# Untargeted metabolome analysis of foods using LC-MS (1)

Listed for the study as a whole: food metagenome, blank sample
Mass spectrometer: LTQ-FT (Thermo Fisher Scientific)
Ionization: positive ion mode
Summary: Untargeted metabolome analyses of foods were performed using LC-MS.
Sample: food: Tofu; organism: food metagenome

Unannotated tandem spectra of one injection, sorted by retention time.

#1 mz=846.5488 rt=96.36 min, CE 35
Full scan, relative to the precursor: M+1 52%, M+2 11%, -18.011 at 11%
829.5016 (7) 828.6141 (98) 827.9193 (10) 810.3876 (15)
746.4286 (100) 728.3548 (30) 714.6880 (6) 713.9142 (10)
706.6185 (7) 688.5676 (5) 646.5593 (49) 632.7198 (13)
569.3486 (17) 550.5241 (5)

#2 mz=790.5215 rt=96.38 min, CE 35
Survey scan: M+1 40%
773.2520 (3) 772.3432 (100) 754.4421 (60) 736.8626 (2)
736.2486 (6) 672.3642 (29) 671.7620 (3) 654.4600 (54)
632.2308 (24) 631.3123 (16) 614.5735 (7) 613.6616 (11)
531.5307 (8) 491.4670 (4)

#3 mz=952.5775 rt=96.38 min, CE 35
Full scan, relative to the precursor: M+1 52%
935.9539 (11) 935.2431 (100) 891.2947 (12) 870.9529 (7)
831.4144 (70) 741.3530 (6) 727.6049 (6) 697.3182 (11)
611.3142 (6) 609.1255 (8) 477.3963 (33) 448.9007 (6)
397.1466 (10) 327.3191 (9)

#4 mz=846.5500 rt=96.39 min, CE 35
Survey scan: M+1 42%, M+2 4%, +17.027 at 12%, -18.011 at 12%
828.5143 (82) 810.3087 (25) 764.6743 (12) 746.9590 (14)
746.3146 (100) 732.6144 (10) 728.4379 (57) 706.3383 (18)
688.3621 (27) 646.4391 (97) 606.3514 (30) 589.4443 (19)
548.1146 (17) 535.3085 (14)

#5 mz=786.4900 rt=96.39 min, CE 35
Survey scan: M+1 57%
768.3226 (79) 750.5366 (38) 743.2786 (5) 725.5457 (12)
686.0580 (10) 668.4471 (100) 645.5746 (12) 628.5408 (8)
627.5325 (7) 609.5651 (3) 601.2998 (3) 591.9734 (7)
547.6617 (4) 545.1854 (11)

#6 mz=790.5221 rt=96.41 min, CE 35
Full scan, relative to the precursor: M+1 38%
772.3408 (100) 754.4437 (72) 736.4045 (5) 672.2664 (29)
654.4517 (54) 632.3911 (27) 631.4088 (12) 614.5255 (8)
613.5285 (11) 531.4264 (8) 491.4275 (3)

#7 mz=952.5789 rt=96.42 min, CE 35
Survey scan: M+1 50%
936.1111 (4) 935.2874 (100) 891.3363 (5) 831.2987 (54)
787.2037 (5) 759.4894 (2) 743.3900 (5) 727.4460 (3)
637.2406 (3) 611.1939 (2) 477.1439 (14) 415.1956 (5)
329.2617 (5) 309.0337 (4)

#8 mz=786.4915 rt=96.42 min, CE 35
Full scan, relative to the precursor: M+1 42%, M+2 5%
768.4705 (36) 750.6224 (26) 725.2722 (5) 668.4466 (100)
645.4352 (15) 628.4736 (2) 627.4121 (9) 545.4767 (4)

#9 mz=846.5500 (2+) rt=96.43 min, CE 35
828.6351 (100) 827.8154 (30) 826.7804 (30) 810.5577 (13)
803.5339 (13) 799.4649 (15) 746.4774 (71) 728.5381 (29)
706.2876 (20) 646.5900 (20) 606.6370 (9) 553.5790 (29)
530.4374 (16) 387.1138 (28)

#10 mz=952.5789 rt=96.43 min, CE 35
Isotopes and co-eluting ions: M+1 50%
936.3400 (100) 935.3128 (8) 832.2833 (54) 831.1342 (6)
829.0997 (7) 788.2466 (7) 786.7299 (9) 725.9252 (5)
698.0352 (8) 478.4482 (12) 398.4105 (5) 355.0623 (5)
329.2261 (10) 309.2318 (8)

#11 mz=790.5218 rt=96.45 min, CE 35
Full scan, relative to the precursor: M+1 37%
773.3365 (2) 772.3494 (100) 754.3034 (72) 736.4000 (12)
672.3549 (39) 654.4644 (62) 649.4888 (3) 632.4276 (22)
631.5446 (15) 614.4526 (9) 613.4377 (16) 531.4594 (8)
491.1605 (3)

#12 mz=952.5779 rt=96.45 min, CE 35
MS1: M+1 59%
936.8309 (5) 935.3421 (100) 847.2993 (4) 831.3243 (47)
787.1353 (5) 743.1304 (4) 727.2552 (3) 699.2350 (6)
697.3247 (3) 655.4706 (2) 595.3467 (2) 477.2659 (10)
353.1583 (3) 329.2890 (10)

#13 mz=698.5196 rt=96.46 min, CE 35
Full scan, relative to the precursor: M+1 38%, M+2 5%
681.5843 (100) 664.3629 (30) 652.9924 (42) 602.6476 (39)
601.5009 (71) 599.8260 (30) 595.0984 (35) 587.4462 (29)
585.5583 (43) 573.4526 (22) 545.3425 (41) 527.5917 (49)
405.3181 (43) 387.3969 (24)

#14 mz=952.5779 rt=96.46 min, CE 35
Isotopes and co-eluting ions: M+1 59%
936.3410 (100) 935.1826 (8) 892.1768 (3) 832.4139 (39)
831.3346 (15) 804.5065 (5) 728.1347 (5) 727.2106 (6)
725.2877 (5) 716.0190 (4) 698.6988 (4) 478.3143 (6)
330.1597 (5) 329.1971 (5)

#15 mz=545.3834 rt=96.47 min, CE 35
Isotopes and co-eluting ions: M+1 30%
527.4180 (40) 495.4011 (17) 477.5106 (10) 471.3857 (8)
455.1458 (9) 429.1782 (10) 413.2339 (7) 365.9919 (7)
300.0885 (7) 295.1943 (21) 277.1860 (100) 269.1277 (9)
251.3018 (21) 179.0569 (37)

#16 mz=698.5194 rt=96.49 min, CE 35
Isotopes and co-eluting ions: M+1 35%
681.6157 (100) 680.6913 (89) 646.4011 (64) 637.1797 (32)
613.1238 (31) 612.5065 (29) 601.5060 (99) 587.5161 (24)
585.7873 (47) 521.5563 (51) 463.6621 (27) 351.4326 (31)
320.9769 (23) 311.1647 (24)

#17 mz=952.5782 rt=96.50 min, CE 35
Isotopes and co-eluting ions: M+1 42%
936.4083 (100) 935.4082 (20) 934.7519 (6) 892.2991 (14)
874.6854 (7) 848.3199 (8) 832.7548 (8) 832.1487 (74)
727.4335 (10) 612.2004 (13) 521.9298 (8) 477.5484 (11)
343.3290 (7) 329.1884 (16)

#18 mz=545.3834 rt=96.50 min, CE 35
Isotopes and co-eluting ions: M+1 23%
527.4785 (23) 526.8472 (6) 478.2338 (7) 477.5256 (7)
470.5051 (7) 445.3937 (6) 442.6803 (7) 371.4318 (9)
367.7636 (8) 351.2826 (11) 295.1743 (27) 277.2880 (100)
221.2276 (9) 179.1924 (30)

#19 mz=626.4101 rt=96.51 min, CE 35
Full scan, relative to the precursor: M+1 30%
608.5339 (10) 594.7086 (3) 591.1706 (11) 580.2389 (4)
429.2631 (100) 421.3408 (2) 411.2343 (3) 374.0679 (4)
363.4303 (3) 319.2462 (2)

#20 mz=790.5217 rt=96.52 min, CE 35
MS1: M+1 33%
773.3571 (100) 772.4028 (73) 755.4577 (68) 754.3984 (47)
737.2757 (13) 673.4547 (34) 672.3304 (32) 655.5579 (52)
654.4882 (62) 633.2769 (14) 632.4042 (16) 631.6797 (15)
614.4961 (14) 613.4047 (10)

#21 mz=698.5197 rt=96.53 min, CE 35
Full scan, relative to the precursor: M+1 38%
681.8090 (28) 680.6631 (96) 663.4084 (29) 641.7014 (13)
629.3129 (14) 601.4372 (100) 553.2359 (56) 537.4726 (26)
516.3152 (17) 430.1537 (18) 417.4871 (42) 359.0392 (21)
318.3970 (18) 265.2284 (18)

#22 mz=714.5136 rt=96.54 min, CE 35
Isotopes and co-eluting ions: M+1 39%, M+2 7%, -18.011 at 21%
697.8235 (62) 696.9175 (100) 648.5150 (26) 646.5708 (24)
629.5252 (36) 611.5526 (28) 580.5610 (49) 562.3574 (28)
561.4391 (27) 497.3891 (30) 480.2838 (28) 455.3131 (41)
444.4473 (28) 375.0551 (25)

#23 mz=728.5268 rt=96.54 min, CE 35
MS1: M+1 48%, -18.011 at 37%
710.1596 (48) 693.3668 (46) 643.7802 (38) 579.4086 (62)
561.5446 (100) 543.2733 (91) 525.5125 (47) 505.4500 (41)
461.4080 (35) 453.4020 (34) 439.2968 (43) 423.0339 (49)
385.2847 (57) 269.1646 (38)

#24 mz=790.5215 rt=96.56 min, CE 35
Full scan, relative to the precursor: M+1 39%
773.4871 (100) 772.7031 (43) 755.5281 (74) 754.8045 (40)
737.3776 (20) 673.2524 (45) 672.3853 (28) 655.5701 (58)
654.5360 (28) 633.5297 (13) 632.7109 (26) 631.9448 (15)
614.6322 (22) 532.5405 (8)

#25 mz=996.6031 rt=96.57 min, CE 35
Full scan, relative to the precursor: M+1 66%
979.2559 (100) 935.3724 (9) 891.3967 (4) 875.3108 (41)
771.3334 (3) 700.4543 (3) 699.3633 (4) 655.2573 (5)
637.3099 (4) 479.2645 (3) 477.2182 (14) 399.0129 (4)
329.2298 (12) 311.0148 (3)

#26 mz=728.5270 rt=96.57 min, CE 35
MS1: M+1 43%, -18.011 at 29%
709.8561 (45) 693.2960 (56) 674.9826 (40) 661.5568 (55)
643.5297 (49) 579.4116 (88) 575.5402 (49) 561.4628 (100)
543.3264 (84) 521.5480 (39) 505.4399 (36) 423.4686 (58)
351.3463 (38) 293.1636 (43)

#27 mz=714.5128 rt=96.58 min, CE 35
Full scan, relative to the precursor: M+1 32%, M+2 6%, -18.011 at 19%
698.0269 (22) 697.1693 (100) 680.0716 (33) 662.4065 (24)
644.1581 (25) 627.4077 (21) 587.6995 (25) 580.4472 (57)
562.4835 (60) 547.0141 (28) 544.5690 (31) 543.5468 (30)
463.4868 (22) 349.2480 (27)

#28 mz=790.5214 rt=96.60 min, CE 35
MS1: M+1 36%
773.4135 (100) 772.1107 (11) 755.2758 (74) 737.4720 (13)
689.6567 (6) 673.3751 (19) 671.9114 (6) 655.5303 (56)
654.8115 (47) 633.0790 (16) 632.2974 (28) 614.8626 (15)
532.4470 (6) 492.2951 (11)

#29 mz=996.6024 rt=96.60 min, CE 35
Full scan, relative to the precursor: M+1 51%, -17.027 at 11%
979.3184 (100) 961.9402 (4) 961.1853 (8) 935.7302 (5)
875.4940 (25) 771.3749 (10) 740.6763 (5) 697.1959 (10)
573.5657 (4) 551.0664 (3) 521.2178 (7) 477.1380 (10)
461.4451 (5) 329.1679 (18)

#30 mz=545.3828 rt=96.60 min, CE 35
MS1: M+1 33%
527.4015 (56) 495.4902 (7) 477.3287 (19) 471.4458 (4)
453.3101 (4) 373.2912 (11) 368.9883 (6) 299.2473 (6)
295.2229 (31) 277.2474 (100) 259.2626 (12) 235.1997 (5)
188.9657 (5) 179.1186 (20)

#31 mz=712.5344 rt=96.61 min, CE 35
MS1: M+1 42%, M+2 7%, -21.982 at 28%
695.6819 (54) 694.6409 (9) 664.4175 (12) 646.5062 (59)
645.2879 (44) 628.2089 (34) 627.4673 (11) 603.9316 (13)
546.4923 (100) 545.3797 (32) 536.3917 (11) 506.3541 (52)
505.3961 (46) 401.3441 (9)

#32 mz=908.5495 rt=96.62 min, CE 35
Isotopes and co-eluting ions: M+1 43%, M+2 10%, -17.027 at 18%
891.3246 (100) 847.5038 (4) 787.3088 (42) 743.3554 (6)
683.2391 (6) 653.0186 (4) 521.0110 (4) 478.9084 (4)
477.0743 (12) 463.3481 (7) 441.1108 (4) 355.1949 (5)
329.1913 (14) 327.3159 (4)

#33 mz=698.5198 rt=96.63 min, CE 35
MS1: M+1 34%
680.5750 (100) 679.3565 (20) 653.1557 (26) 645.4119 (45)
627.5066 (29) 613.3651 (23) 550.1795 (27) 526.4413 (21)
487.9976 (33) 469.2026 (18) 425.3946 (19) 407.0322 (37)
353.7239 (20) 263.2418 (20)

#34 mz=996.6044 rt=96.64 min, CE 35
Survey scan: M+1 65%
979.3179 (100) 978.0874 (4) 961.5981 (4) 935.3904 (4)
875.3619 (34) 771.3870 (5) 743.0746 (4) 741.0698 (5)
637.3658 (5) 593.2834 (4) 477.2215 (8) 399.3792 (4)
373.2964 (4) 329.2058 (7)

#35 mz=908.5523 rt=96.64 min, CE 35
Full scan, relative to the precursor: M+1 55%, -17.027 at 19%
891.3468 (100) 889.8936 (4) 870.4194 (4) 787.3028 (42)
736.5659 (6) 683.3683 (9) 567.3077 (5) 505.1572 (6)
477.2761 (4) 397.2685 (4) 395.2686 (4) 392.0057 (3)
373.2702 (5) 329.0905 (6)

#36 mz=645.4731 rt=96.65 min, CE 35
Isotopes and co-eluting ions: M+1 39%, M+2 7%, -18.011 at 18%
627.6180 (100) 609.5639 (8) 557.6795 (3) 545.5128 (5)
527.6391 (4) 521.5828 (4) 449.2850 (6) 441.1957 (3)
433.4048 (4) 424.3903 (3) 351.3156 (12) 311.1436 (3)
295.3509 (5) 277.2816 (14)

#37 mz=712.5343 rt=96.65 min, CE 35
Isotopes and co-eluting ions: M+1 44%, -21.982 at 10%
696.3542 (11) 695.4481 (24) 678.5016 (16) 646.5479 (37)
645.4835 (43) 628.4607 (83) 627.4535 (38) 564.1800 (13)
546.4825 (100) 545.5790 (41) 527.4099 (13) 524.1356 (12)
506.5117 (47) 505.4710 (70)

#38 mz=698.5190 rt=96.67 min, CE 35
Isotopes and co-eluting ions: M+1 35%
666.1873 (31) 663.1993 (32) 661.8698 (100) 634.8527 (27)
615.7604 (28) 599.6620 (25) 557.4871 (48) 505.4520 (65)
449.3986 (35) 438.9798 (29) 429.4526 (56) 424.4352 (61)
405.2861 (49) 332.0449 (32)

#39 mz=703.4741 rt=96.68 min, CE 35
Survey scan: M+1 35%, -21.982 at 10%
686.2524 (27) 685.5699 (13) 604.4978 (19) 603.5354 (11)
547.7495 (9) 546.4650 (44) 545.4883 (29) 410.4996 (57)
409.2004 (100) 373.3550 (26) 354.1006 (14) 353.2220 (85)
352.1183 (10) 317.2641 (29)

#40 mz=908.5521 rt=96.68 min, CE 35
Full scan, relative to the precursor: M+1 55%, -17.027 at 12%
891.4421 (100) 890.7779 (67) 820.4481 (14) 787.7681 (31)
787.1112 (68) 697.1462 (29) 683.3423 (12) 639.2923 (20)
567.3342 (5) 523.2772 (9) 520.8888 (8) 477.3714 (16)
415.1081 (5) 402.9469 (9)

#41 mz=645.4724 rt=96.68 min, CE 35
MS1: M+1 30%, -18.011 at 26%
628.1222 (2) 627.4160 (100) 609.2007 (7) 595.4261 (2)
547.3902 (3) 545.4597 (10) 529.7032 (5) 521.4073 (2)
515.5909 (3) 505.4164 (5) 436.0002 (5) 417.1230 (3)
351.2486 (16) 277.2893 (6)

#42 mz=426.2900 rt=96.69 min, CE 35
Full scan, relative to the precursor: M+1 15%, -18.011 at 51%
414.3113 (12) 407.7289 (73) 395.7997 (15) 372.6791 (34)
367.3618 (21) 366.1103 (100) 339.7505 (14) 332.4127 (25)
284.3358 (11) 281.0462 (19) 263.2425 (18) 256.1192 (19)
184.9254 (14) 171.0019 (23)

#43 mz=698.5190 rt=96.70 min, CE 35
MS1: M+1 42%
681.3244 (19) 680.3190 (100) 652.1878 (22) 644.4366 (31)
627.4145 (13) 615.3421 (16) 603.6260 (18) 545.6833 (35)
538.3406 (13) 505.4326 (15) 498.5668 (13) 351.2294 (22)
349.1265 (13) 335.3552 (16)

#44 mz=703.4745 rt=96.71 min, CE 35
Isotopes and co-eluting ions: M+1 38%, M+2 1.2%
686.4899 (15) 685.3795 (31) 684.6614 (9) 604.5762 (4)
603.5999 (35) 572.6891 (6) 546.5460 (11) 545.4625 (32)
410.4566 (4) 409.4135 (100) 373.2396 (35) 353.3972 (61)
335.2673 (6) 317.2628 (35)

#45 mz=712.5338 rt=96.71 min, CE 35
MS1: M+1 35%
695.9811 (44) 679.4951 (100) 647.5203 (43) 646.3585 (56)
629.4496 (37) 628.6246 (53) 579.6273 (74) 573.3641 (38)
561.4553 (76) 546.4214 (100) 543.4697 (40) 531.5701 (35)
506.3907 (33) 461.4320 (35)

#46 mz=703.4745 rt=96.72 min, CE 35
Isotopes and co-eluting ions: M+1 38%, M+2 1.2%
686.4396 (14) 685.6089 (10) 604.5427 (30) 603.3511 (32)
599.9459 (15) 577.7386 (9) 546.6121 (28) 545.3995 (20)
409.3594 (100) 374.3492 (21) 373.3836 (15) 353.3502 (70)
318.8094 (11) 317.2444 (42)

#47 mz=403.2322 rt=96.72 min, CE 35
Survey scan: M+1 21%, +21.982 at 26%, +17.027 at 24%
385.1706 (3) 360.9699 (19) 358.4101 (2) 328.8965 (100)
272.9254 (16) 268.7414 (7) 212.7573 (5) 171.0842 (3)
152.9348 (8)

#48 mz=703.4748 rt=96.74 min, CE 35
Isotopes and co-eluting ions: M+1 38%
685.3426 (35) 684.7266 (12) 616.6051 (6) 604.6750 (6)
603.5538 (56) 561.7191 (6) 545.4353 (51) 410.2995 (7)
409.4558 (89) 373.2936 (41) 354.4154 (7) 353.3787 (100)
352.7698 (12) 317.2078 (34)

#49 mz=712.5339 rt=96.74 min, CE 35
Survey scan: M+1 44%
697.1049 (43) 679.2122 (100) 661.4146 (82) 647.3148 (46)
643.6152 (47) 629.6177 (66) 628.3718 (68) 579.4621 (50)
561.3801 (95) 546.5484 (65) 545.5433 (67) 543.3239 (52)
506.4031 (75) 505.3975 (32)

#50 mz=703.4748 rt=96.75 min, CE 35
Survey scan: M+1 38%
686.6844 (8) 685.5984 (13) 669.1003 (10) 604.4107 (21)
603.4848 (28) 546.6011 (15) 545.4515 (22) 410.2823 (12)
409.3293 (100) 374.3499 (16) 373.2429 (35) 354.3841 (7)
353.3066 (57) 317.3692 (41)

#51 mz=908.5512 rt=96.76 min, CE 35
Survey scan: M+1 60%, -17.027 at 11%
892.2480 (100) 891.2835 (34) 848.3712 (10) 788.3912 (47)
787.1586 (18) 744.3331 (7) 701.0615 (4) 700.1710 (11)
683.3742 (5) 656.0392 (7) 523.8520 (4) 521.9615 (5)
477.3755 (10) 329.1772 (9)

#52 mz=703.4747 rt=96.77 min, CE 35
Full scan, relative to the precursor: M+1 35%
686.5524 (9) 685.4686 (36) 666.4329 (12) 660.4340 (6)
643.3923 (7) 615.6149 (6) 603.4268 (42) 546.0110 (7)
545.2354 (12) 409.4045 (100) 373.3861 (47) 353.2457 (69)
334.3692 (7) 317.3658 (13)

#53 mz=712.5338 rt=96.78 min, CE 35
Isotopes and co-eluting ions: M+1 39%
697.4975 (33) 696.5760 (32) 695.7869 (40) 679.5658 (28)
661.4932 (99) 646.5149 (37) 643.4675 (34) 628.4872 (62)
579.4416 (100) 561.5137 (68) 547.4575 (44) 546.5920 (39)
543.4020 (51) 506.4683 (50)

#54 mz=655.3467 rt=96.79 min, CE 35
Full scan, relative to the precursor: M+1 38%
637.6546 (2) 636.5529 (13) 600.8823 (7) 510.2974 (2)
452.6934 (2) 384.3043 (3) 354.9640 (2) 255.1255 (100)
221.0350 (3) 199.1166 (2)

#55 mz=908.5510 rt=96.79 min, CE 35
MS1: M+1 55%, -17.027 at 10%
892.4915 (100) 891.8553 (16) 891.2337 (18) 788.4919 (39)
787.5729 (30) 744.2075 (4) 684.3373 (7) 683.2924 (4)
655.3924 (3) 505.0909 (4) 478.1927 (16) 477.1752 (8)
354.2615 (4) 329.2843 (3)

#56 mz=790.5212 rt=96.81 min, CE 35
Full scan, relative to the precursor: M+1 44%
773.6315 (3) 772.4097 (100) 754.3542 (79) 736.4009 (9)
672.3406 (21) 654.5464 (39) 649.4636 (3) 632.3329 (20)
631.6037 (26) 614.4350 (16) 613.5137 (15) 531.3716 (5)
491.3876 (5)

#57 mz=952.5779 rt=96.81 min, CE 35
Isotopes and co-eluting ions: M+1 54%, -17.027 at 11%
935.3792 (100) 925.3279 (11) 917.0721 (11) 864.7827 (16)
847.7553 (12) 831.2455 (75) 814.6526 (19) 699.3396 (50)
696.9688 (11) 577.2125 (14) 567.4280 (25) 477.3015 (15)
329.2130 (19) 315.2671 (28)

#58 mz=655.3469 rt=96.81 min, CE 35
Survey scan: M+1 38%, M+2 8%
637.4462 (6) 636.5326 (12) 391.6921 (2) 255.1644 (100)
227.1459 (5) 199.1326 (4)

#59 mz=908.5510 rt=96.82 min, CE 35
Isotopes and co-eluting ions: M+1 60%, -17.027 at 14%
892.4116 (100) 891.4349 (30) 848.3383 (4) 788.3840 (62)
787.2313 (26) 786.2701 (5) 683.6045 (4) 612.3112 (5)
523.3492 (4) 478.3626 (7) 477.3486 (6) 373.2474 (5)
330.2639 (7) 329.1705 (4)

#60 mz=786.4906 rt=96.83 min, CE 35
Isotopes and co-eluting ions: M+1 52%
768.3486 (49) 750.3309 (24) 725.1931 (3) 722.4619 (4)
707.7525 (3) 686.5693 (2) 668.4744 (100) 645.7632 (2)
627.5027 (9) 564.1271 (2)

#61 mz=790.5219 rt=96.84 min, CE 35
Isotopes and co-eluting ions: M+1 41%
773.4103 (4) 772.3731 (100) 754.4080 (90) 736.3812 (14)
672.3019 (30) 654.5674 (54) 649.6469 (3) 632.3320 (32)
631.5349 (24) 614.5352 (15) 613.5721 (16) 531.4527 (6)
491.4686 (6)

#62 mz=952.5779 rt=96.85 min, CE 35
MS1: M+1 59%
935.3179 (100) 934.6345 (4) 891.5945 (3) 831.3016 (60)
787.2983 (4) 743.2655 (3) 727.2094 (3) 697.3541 (3)
611.2567 (3) 549.1760 (3) 520.9316 (6) 477.2832 (10)
373.1893 (4) 329.2211 (7)

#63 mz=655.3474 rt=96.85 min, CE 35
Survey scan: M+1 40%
637.6711 (6) 636.6070 (15) 255.0891 (100) 227.1588 (3)
199.1107 (4)

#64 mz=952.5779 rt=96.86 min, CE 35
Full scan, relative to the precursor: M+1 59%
936.4199 (100) 935.4092 (32) 832.3942 (27) 831.4560 (13)
830.3130 (4) 742.4101 (6) 728.2355 (7) 612.3807 (4)
568.2342 (5) 521.5761 (3) 477.2616 (4) 399.2865 (3)
330.4044 (5) 329.1996 (14)

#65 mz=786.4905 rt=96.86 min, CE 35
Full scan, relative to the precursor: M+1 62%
768.4010 (44) 751.0757 (2) 750.3807 (18) 725.2924 (3)
686.3382 (3) 670.6976 (3) 668.4044 (100) 645.5291 (11)
628.2319 (2) 627.4078 (14) 609.5153 (2) 545.4781 (3)
505.2465 (4)

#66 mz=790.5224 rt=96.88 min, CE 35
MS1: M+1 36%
772.4174 (100) 754.4465 (99) 736.4958 (16) 672.1866 (21)
654.4679 (29) 649.7640 (2) 632.3147 (30) 631.5992 (17)
614.5446 (19) 613.6104 (8) 531.5524 (7) 491.4878 (7)

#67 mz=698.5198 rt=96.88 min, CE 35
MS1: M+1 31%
681.5490 (80) 680.8487 (36) 664.0358 (15) 663.1750 (63)
648.7534 (35) 609.6210 (28) 597.0533 (75) 575.0501 (12)
571.6122 (14) 455.4924 (45) 430.3898 (37) 407.2004 (19)
403.2537 (100) 316.1871 (45)

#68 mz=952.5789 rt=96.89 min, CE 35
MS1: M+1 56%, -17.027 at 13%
935.2711 (100) 915.7437 (4) 847.3452 (9) 831.1922 (19)
802.8738 (5) 727.5120 (8) 677.8791 (4) 477.2446 (7)
431.2919 (4) 418.8250 (4) 373.0366 (4) 327.1906 (9)
311.0948 (4) 293.0984 (3)

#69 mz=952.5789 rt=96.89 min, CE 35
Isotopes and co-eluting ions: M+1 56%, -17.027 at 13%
938.0644 (4) 936.2983 (100) 935.1747 (37) 832.2759 (68)
831.2440 (18) 699.2944 (5) 521.2249 (6) 506.1909 (5)
504.8140 (4) 478.2087 (7) 477.3315 (8) 431.4695 (4)
416.1667 (4) 397.8034 (4)

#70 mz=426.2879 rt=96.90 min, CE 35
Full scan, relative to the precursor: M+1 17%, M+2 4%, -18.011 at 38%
408.3379 (37) 395.0877 (5) 391.0434 (10) 379.7156 (6)
377.3767 (4) 366.3860 (100) 365.4453 (26) 363.3560 (7)
349.3658 (6) 337.3774 (4) 282.1924 (10) 281.1932 (14)
211.2092 (4) 208.1193 (4)

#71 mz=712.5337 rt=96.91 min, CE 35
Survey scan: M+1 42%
694.3842 (25) 677.3248 (37) 663.1291 (17) 645.1318 (33)
627.4274 (46) 563.3983 (15) 559.2793 (20) 545.5096 (100)
531.1965 (18) 523.3571 (20) 505.5519 (57) 504.9059 (54)
444.9359 (21) 403.1213 (14)

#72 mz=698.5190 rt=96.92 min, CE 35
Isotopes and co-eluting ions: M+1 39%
681.4962 (100) 672.7825 (15) 664.2000 (8) 654.9742 (19)
618.2971 (8) 608.4455 (11) 587.6402 (9) 585.4594 (13)
568.6241 (10) 545.6088 (8) 527.5554 (24) 489.4696 (10)
350.4202 (13) 349.1716 (11)

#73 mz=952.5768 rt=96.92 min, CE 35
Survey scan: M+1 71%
937.1959 (6) 936.2149 (100) 918.4227 (5) 832.3691 (25)
831.4621 (26) 786.4992 (4) 728.3680 (5) 611.5676 (6)
523.0064 (4) 520.9799 (8) 478.3110 (7) 399.1044 (7)
337.3657 (4) 329.2452 (7)

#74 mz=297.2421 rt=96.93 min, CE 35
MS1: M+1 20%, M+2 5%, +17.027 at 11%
279.1306 (100) 253.2967 (2) 239.2318 (18) 211.1160 (3)
197.0580 (12) 138.9259 (5)

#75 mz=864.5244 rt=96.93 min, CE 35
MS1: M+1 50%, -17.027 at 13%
847.2455 (100) 818.3094 (4) 803.5168 (3) 743.3306 (49)
715.0321 (7) 699.2679 (8) 611.3820 (4) 551.3964 (6)
523.2496 (3) 520.6387 (5) 477.5114 (10) 445.4893 (6)
372.7359 (3) 329.3404 (11)

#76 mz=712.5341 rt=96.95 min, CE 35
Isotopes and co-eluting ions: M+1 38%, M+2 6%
677.4175 (24) 663.3235 (9) 659.2330 (12) 645.4213 (51)
644.6959 (5) 641.4932 (5) 627.5576 (40) 626.7217 (7)
562.6135 (6) 545.5025 (100) 523.2100 (14) 505.4417 (58)
503.5073 (5) 351.2067 (6)

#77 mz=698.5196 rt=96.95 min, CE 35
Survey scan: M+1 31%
682.1572 (28) 681.3672 (100) 664.5028 (12) 663.5557 (62)
629.7003 (30) 614.5802 (16) 598.4425 (12) 595.0785 (16)
527.3282 (23) 511.2307 (20) 405.0715 (25) 403.8780 (28)
394.7900 (16) 349.4052 (26)

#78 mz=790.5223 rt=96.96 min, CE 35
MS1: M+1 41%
773.4641 (100) 772.7094 (21) 755.5605 (42) 754.8659 (44)
737.4427 (16) 729.7018 (7) 673.4431 (19) 672.3703 (18)
655.5743 (24) 654.4467 (11) 633.3892 (41) 632.2913 (52)
615.6022 (16) 614.5344 (19)

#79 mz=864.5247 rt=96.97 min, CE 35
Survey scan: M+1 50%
847.3522 (100) 846.5646 (11) 832.4005 (2) 814.6766 (3)
743.3246 (42) 741.3134 (4) 728.2278 (2) 703.4501 (4)
567.4654 (2) 533.5775 (6) 477.4099 (5) 476.7693 (3)
329.3232 (4) 311.2447 (4)

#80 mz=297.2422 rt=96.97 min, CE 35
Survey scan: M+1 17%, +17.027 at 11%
279.1311 (100) 261.1753 (4) 255.0665 (2) 253.1424 (2)
239.1490 (18) 221.2251 (4) 211.2127 (3) 197.0374 (11)
138.9288 (6)

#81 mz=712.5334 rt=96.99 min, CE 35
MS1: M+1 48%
694.4765 (5) 677.3295 (8) 666.4171 (6) 663.0021 (8)
659.5864 (6) 645.5556 (25) 644.8044 (5) 641.5364 (8)
627.4894 (54) 563.3082 (6) 545.5594 (100) 544.9285 (16)
527.3606 (6) 505.2761 (63)

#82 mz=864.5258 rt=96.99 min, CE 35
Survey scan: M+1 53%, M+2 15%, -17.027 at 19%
847.3675 (100) 846.7415 (7) 804.0074 (3) 803.3864 (4)
743.3364 (51) 703.6452 (6) 655.2894 (3) 639.2639 (9)
567.1494 (3) 533.6362 (3) 520.9673 (4) 477.3036 (9)
441.2341 (2) 329.2059 (4)

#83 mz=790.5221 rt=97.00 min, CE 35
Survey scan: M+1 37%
773.3525 (100) 772.3446 (26) 755.4343 (64) 754.3775 (25)
737.4753 (9) 673.4007 (15) 655.4226 (24) 654.4760 (10)
650.1652 (8) 633.3978 (41) 632.3002 (41) 615.4045 (19)
614.4461 (20) 531.8633 (7)

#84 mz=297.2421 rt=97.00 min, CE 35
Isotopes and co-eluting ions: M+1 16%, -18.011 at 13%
279.1247 (100) 261.2697 (4) 239.1851 (21) 221.2387 (3)
211.1059 (4) 197.0143 (13) 139.0264 (11)

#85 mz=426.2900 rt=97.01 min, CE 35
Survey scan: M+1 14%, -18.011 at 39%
409.2870 (18) 408.2934 (46) 407.2717 (32) 384.4701 (12)
380.2983 (22) 378.3001 (11) 377.2355 (15) 370.0946 (30)
367.3645 (11) 366.4493 (100) 365.8293 (39) 353.9720 (9)
193.1104 (11) 161.0893 (7)

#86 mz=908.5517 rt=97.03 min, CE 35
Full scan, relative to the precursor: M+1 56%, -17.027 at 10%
891.2241 (100) 847.3726 (2) 803.3863 (5) 787.2723 (50)
699.1362 (4) 683.3976 (6) 595.3221 (2) 593.0842 (2)
505.0126 (2) 477.3340 (7) 463.3715 (2) 373.3156 (5)
329.0909 (8) 311.1328 (2)

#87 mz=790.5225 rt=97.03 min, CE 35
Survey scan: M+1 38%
773.4103 (100) 772.5303 (44) 755.4415 (89) 754.6193 (23)
737.4506 (11) 673.3950 (24) 672.4641 (14) 655.5399 (25)
654.5136 (10) 633.3235 (34) 632.5295 (23) 615.5831 (10)
614.5627 (18) 532.5148 (14)

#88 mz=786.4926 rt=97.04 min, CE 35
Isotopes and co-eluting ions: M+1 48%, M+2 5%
768.4496 (92) 750.4615 (22) 725.2043 (5) 702.4551 (3)
670.4733 (4) 668.4335 (100) 646.4131 (3) 645.5726 (9)
628.4373 (7) 627.4778 (17) 545.2950 (7) 505.4031 (4)
277.3253 (4) 207.7709 (4)

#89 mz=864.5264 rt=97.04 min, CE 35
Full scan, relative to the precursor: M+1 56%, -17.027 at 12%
848.2299 (100) 847.2578 (100) 760.3380 (5) 744.3287 (38)
743.1690 (38) 742.2193 (5) 640.0811 (3) 639.3890 (7)
523.0807 (3) 520.9726 (6) 478.2789 (5) 477.3725 (4)
373.2529 (4) 329.3136 (6)

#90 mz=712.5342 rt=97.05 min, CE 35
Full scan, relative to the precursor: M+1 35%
695.4162 (23) 678.3887 (17) 660.4631 (25) 646.5340 (60)
645.4838 (34) 628.4944 (65) 627.6578 (36) 546.5479 (100)
545.4005 (68) 524.3387 (23) 523.2865 (26) 506.4982 (45)
505.2607 (72) 352.2955 (20)

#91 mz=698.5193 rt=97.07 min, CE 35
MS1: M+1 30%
680.8641 (19) 664.8873 (15) 663.5176 (100) 645.4148 (40)
625.3365 (24) 598.8869 (17) 588.5742 (17) 587.8186 (18)
545.4352 (47) 543.2783 (14) 539.4016 (21) 523.4640 (29)
505.3940 (31) 211.1498 (16)
